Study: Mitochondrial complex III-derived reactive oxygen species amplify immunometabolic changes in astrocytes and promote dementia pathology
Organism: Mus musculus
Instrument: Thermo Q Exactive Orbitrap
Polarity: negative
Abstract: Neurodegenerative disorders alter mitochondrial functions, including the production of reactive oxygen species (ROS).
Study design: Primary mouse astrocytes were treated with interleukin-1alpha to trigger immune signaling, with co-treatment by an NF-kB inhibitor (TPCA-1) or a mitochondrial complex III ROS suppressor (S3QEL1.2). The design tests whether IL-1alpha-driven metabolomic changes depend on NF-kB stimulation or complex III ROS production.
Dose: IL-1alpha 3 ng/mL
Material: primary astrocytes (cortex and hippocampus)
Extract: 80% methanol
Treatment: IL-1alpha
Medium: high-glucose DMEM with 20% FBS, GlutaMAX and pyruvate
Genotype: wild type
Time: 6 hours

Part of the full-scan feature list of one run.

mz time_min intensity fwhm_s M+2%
156.990 12.38 7.4e5 22 -
782.807 12.38 4.9e5 13 -
194.946 12.40 5.7e8 17 2
96.969 12.40 3.2e8 7 1
176.936 12.40 2.3e8 17 1
292.923 12.40 1.3e8 16 3
78.959 12.40 2.2e7 14 -
390.900 12.40 1.2e7 14 -
158.925 12.40 2.9e6 6 -
488.876 12.40 2.7e6 13 -
334.879 12.40 1.2e6 40 -
586.854 12.40 1.1e6 16 -
684.831 12.40 6.3e5 18 -
184.986 12.40 4.4e5 17 -
392.904 12.40 4.2e5 12 -
414.845 12.42 6.1e6 32 -
287.995 12.42 1.1e6 20 -
276.936 12.42 4.7e5 23 -
132.946 12.44 4.9e6 13 -
96.966 12.44 2.5e6 11 -
314.905 12.44 1.4e6 46 -
398.886 12.44 7.7e5 34 -
96.964 12.44 5.3e5 12 -
194.953 12.46 2.6e6 18 -
190.018 12.46 2.0e6 13 -
292.937 12.46 5.4e5 16 -
176.947 12.46 4.2e5 14 -
112.040 12.48 2.4e6 16 -
194.873 12.48 7.8e5 12 -
194.929 12.48 5.8e5 12 -
238.981 12.48 4.9e5 34 -
113.024 12.48 4.3e5 354 -
96.969 12.50 2.9e8 6 -
216.928 12.52 1.0e6 35 -
78.959 12.54 2.2e7 17 -
152.996 12.54 1.4e6 28 -
176.944 12.54 1.3e6 17 -
175.025 12.54 1.2e6 12 -
221.066 12.54 8.3e5 32 -
194.939 12.56 4.1e6 6 -
174.947 12.56 2.9e6 32 -
130.087 12.58 4.8e5 274 -
254.913 12.60 7.7e5 28 -
122.025 12.60 5.6e5 34 -
101.024 12.62 8.1e5 69 -
96.969 12.64 2.1e8 7 -
512.822 12.64 4.9e6 35 -
259.022 12.64 1.3e6 17 -
145.014 12.64 9.8e5 5 -
356.999 12.64 7.9e5 17 -
124.040 12.66 9.6e5 78 -
178.972 12.66 6.4e5 46 -
96.969 12.70 1.1e8 11 -
98.974 12.70 1.4e6 9 -
117.019 12.72 1.1e6 9 -
289.115 12.76 7.7e5 12 -
196.894 12.80 3.1e6 35 -
610.799 12.80 7.4e5 37 -
194.939 12.80 5.8e5 9 -
124.040 12.82 9.8e5 15 -
242.991 12.82 4.3e5 11 -
145.014 12.84 1.3e7 14 1
101.024 12.84 3.4e6 16 -
163.025 12.84 3.0e6 11 -
289.033 12.93 5.4e5 15 -
412.882 12.95 1.3e6 49 -
237.980 12.99 4.4e5 12 -
238.977 13.01 1.6e6 12 -
275.021 13.03 1.5e6 11 -
230.991 13.03 9.1e5 17 -
184.001 13.03 7.8e5 14 -
122.025 13.03 4.9e5 12 -
133.021 13.03 4.4e5 11 -
119.035 13.05 2.7e6 28 -
133.014 13.09 1.3e8 11 1
168.990 13.09 6.4e5 13 -
115.004 13.11 8.7e6 20 1
71.014 13.11 5.8e5 18 -
88.004 13.13 6.3e5 27 -
119.035 13.15 2.7e6 266 -
155.002 13.15 1.3e6 10 -
122.025 13.15 4.9e5 11 -
723.911 13.19 8.1e5 22 17
263.475 13.21 1.7e7 15 -
505.988 13.21 1.2e7 16 3
264.473 13.21 2.3e6 15 -
426.022 13.21 1.8e6 15 4
312.463 13.21 1.6e6 15 -
294.484 13.21 9.1e5 17 -
516.972 13.21 5.0e5 12 -
587.978 13.24 6.9e6 15 16
293.486 13.24 6.8e6 15 -
201.025 13.24 2.9e6 282 15
625.933 13.24 1.2e6 18 18
281.463 13.24 8.5e5 15 -
527.955 13.24 5.4e5 12 -
282.462 13.24 4.1e5 15 -
134.047 13.26 1.0e6 62 -
115.040 13.28 4.1e5 263 -
565.047 13.30 2.2e7 15 5
356.999 13.38 7.1e5 30 -
88.004 13.40 5.7e5 253 -
402.994 13.44 1.4e6 16 3
334.879 13.48 9.0e5 20 5
254.913 13.50 1.5e6 23 -
161.009 13.50 1.5e6 14 -
314.905 13.57 6.8e5 54 -
101.024 13.57 6.0e5 254 -
412.882 13.57 4.6e5 23 -
175.036 13.59 1.6e6 13 -
152.986 13.61 7.3e5 14 -
132.030 13.61 6.5e5 14 -
259.022 13.65 1.9e6 14 2
272.000 13.65 6.0e5 16 5
262.963 13.69 7.9e5 27 -
342.929 13.69 4.3e5 23 -
96.969 13.74 9.2e6 15 -
611.144 13.78 4.0e6 15 9
305.068 13.78 3.2e6 14 -
709.121 13.78 4.1e5 15 15
184.985 13.84 2.4e7 24 1
141.017 13.84 1.7e6 61 -
370.978 13.86 8.9e6 13 3
284.911 13.86 6.7e5 16 -
226.942 13.86 5.6e5 23 -
282.962 13.88 3.1e6 22 2
324.918 13.88 5.1e5 26 -
259.013 14.05 5.8e5 44 -
216.928 14.10 6.3e5 56 -
141.017 14.16 1.6e6 7 -
353.004 14.16 8.9e5 13 -
194.906 14.16 5.4e5 47 -
78.959 14.18 9.6e5 14 -
289.068 14.18 4.1e5 10 -
96.969 14.23 6.5e6 12 -
168.981 14.23 1.3e6 14 5
141.017 14.25 1.6e6 8 -
264.951 14.27 5.1e5 9 -
352.968 14.27 4.8e5 12 -
244.952 14.29 1.1e6 14 -
334.957 14.34 4.1e6 11 4
266.900 14.34 7.0e5 17 -
166.975 14.38 1.2e7 15 -
78.959 14.38 2.2e6 17 -
134.895 14.38 1.4e6 6 -
282.953 14.38 7.7e5 23 4
136.891 14.38 4.2e5 6 -
264.942 14.40 1.8e7 13 4
96.969 14.40 7.3e6 24 -
176.926 14.40 2.7e6 13 -
251.961 14.44 2.6e6 15 -
482.961 14.44 2.4e6 16 3
281.972 14.44 1.6e6 15 -
564.951 14.44 1.3e6 15 15
402.994 14.46 4.6e5 15 -
216.909 14.48 1.3e6 14 -
194.927 14.50 3.1e7 14 9
96.960 14.50 1.2e7 16 9
195.927 14.50 5.0e5 13 -
155.002 14.53 1.2e6 107 -
174.937 14.57 1.1e6 18 -
194.936 14.61 1.3e6 27 -
131.082 14.61 4.6e5 22 -
141.017 14.63 1.6e6 6 -
281.480 14.67 2.1e6 15 -
481.977 14.67 1.1e6 17 4
563.967 14.67 4.7e5 17 -
251.469 14.67 4.1e5 17 -
294.993 14.74 7.1e5 26 -
141.017 14.78 1.9e6 6 -
191.020 14.80 6.1e7 27 1
273.010 14.80 1.1e6 18 13
96.969 14.82 9.0e6 33 -
141.017 14.82 2.1e6 13 -
111.009 14.82 2.0e6 26 -
134.895 14.82 1.0e6 8 -
87.009 14.82 6.2e5 412 -
146.046 14.82 5.4e5 6 -
98.967 14.82 5.1e5 5 -
124.007 14.82 4.5e5 6 -
145.062 14.82 4.4e5 6 -
338.988 14.84 5.7e5 36 -
173.009 14.89 5.2e6 15 1
129.019 14.89 2.1e6 17 1
159.114 15.04 5.3e5 23 -
216.928 15.06 5.2e5 88 -
422.087 15.19 4.2e5 14 -
194.946 15.32 1.8e6 88 -
176.936 15.34 6.5e5 82 -
216.981 15.34 5.0e5 18 5
271.473 15.40 1.1e6 18 -
301.483 15.40 6.9e5 18 -
254.913 15.40 5.0e5 38 -
603.974 15.40 4.3e5 18 -
141.017 15.42 1.9e6 18 -
521.983 15.42 6.6e5 18 4
174.947 15.47 8.7e5 72 -
141.017 15.64 1.8e6 9 -
145.098 15.70 1.1e7 9 -
306.076 15.72 5.2e5 102 -
145.098 15.76 1.2e7 13 -
96.970 15.76 3.7e6 27 -
579.027 15.76 2.0e6 14 6
146.101 15.76 8.2e5 21 -
265.057 15.76 4.0e5 24 -
122.025 15.87 4.6e5 160 -
141.017 16.04 1.8e6 23 -
155.002 16.04 1.1e6 5 -
155.002 16.12 1.1e6 5 -
141.017 16.17 1.9e6 8 -
155.002 16.21 1.1e6 5 -
271.081 16.25 5.4e5 28 -
173.104 16.27 9.7e6 24 -
96.970 16.27 2.9e6 6 -
155.002 16.27 1.1e6 11 -
131.082 16.27 7.5e5 24 -
141.017 16.31 1.9e6 11 -
208.934 16.33 6.8e5 62 -
134.895 16.33 6.4e5 23 -
255.107 16.36 5.2e5 29 -
96.969 16.38 2.8e6 10 -
155.002 16.57 1.1e6 28 -
320.062 16.85 8.1e6 17 2
302.051 16.85 2.4e6 17 2
116.928 16.93 2.4e6 89 -
195.906 17.00 6.5e5 59 -
272.883 17.00 5.8e5 58 -
194.906 17.02 4.0e6 84 -
155.002 17.02 1.1e6 9 -
141.017 17.04 2.2e6 41 -
96.970 17.22 2.4e6 17 -
141.017 17.40 2.3e6 19 -
96.970 17.40 2.2e6 12 -
155.002 17.42 1.1e6 12 -
178.973 17.46 6.3e5 77 -
179.014 17.48 7.5e5 187 -
124.040 17.51 9.8e5 274 -
141.017 17.53 2.4e6 8 -
